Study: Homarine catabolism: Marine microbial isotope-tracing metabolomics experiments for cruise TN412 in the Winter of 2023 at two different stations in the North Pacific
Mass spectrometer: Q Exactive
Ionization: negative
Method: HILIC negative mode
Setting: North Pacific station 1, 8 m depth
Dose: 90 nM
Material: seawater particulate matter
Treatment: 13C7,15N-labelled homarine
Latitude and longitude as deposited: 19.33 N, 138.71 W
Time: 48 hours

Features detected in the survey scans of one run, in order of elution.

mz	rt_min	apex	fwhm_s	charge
283.629	16.56	3.4e4	19	-
112.985	16.56	3.3e4	28	-
224.906	16.56	2.7e4	8	-
109.040	16.58	2.2e5	4	-
83.024	16.58	2.1e5	7	-
68.013	16.58	9.3e4	8	-
92.024	16.58	8.6e4	13	-
82.029	16.58	6.5e4	11	-
82.040	16.58	6.2e4	6	-
210.908	16.58	5.7e4	56	-
136.051	16.58	5.2e4	11	-
105.045	16.58	4.4e4	10	-
130.040	16.58	3.5e4	7	-
96.008	16.58	3.2e4	11	-
107.043	16.58	3.0e4	10	-
282.897	16.58	2.6e4	9	-
188.954	16.58	2.2e4	7	-
123.907	16.59	2.3e4	19	-
214.082	16.61	1.3e5	25	-
107.035	16.61	1.1e5	14	-
145.051	16.61	6.2e4	12	-
61.008	16.61	3.1e4	6	-
135.035	16.61	2.3e4	10	-
242.904	16.62	6.4e4	30	-
148.112	16.62	5.1e4	61	-
215.010	16.62	2.6e4	13	-
132.056	16.64	7.8e4	18	-
120.056	16.64	4.4e4	20	-
136.891	16.66	3.0e4	7	-
157.011	16.67	4.6e4	80	-
96.976	16.67	3.6e4	7	-
283.629	16.67	3.3e4	23	-
114.019	16.67	2.9e4	11	-
131.082	16.69	5.8e4	22	-
133.032	16.69	3.4e4	10	-
141.966	16.69	2.3e4	11	-
194.930	16.70	9.4e4	71	-
184.938	16.72	4.2e4	32	-
192.910	16.74	5.4e4	54	-
169.123	16.74	2.3e4	7	-
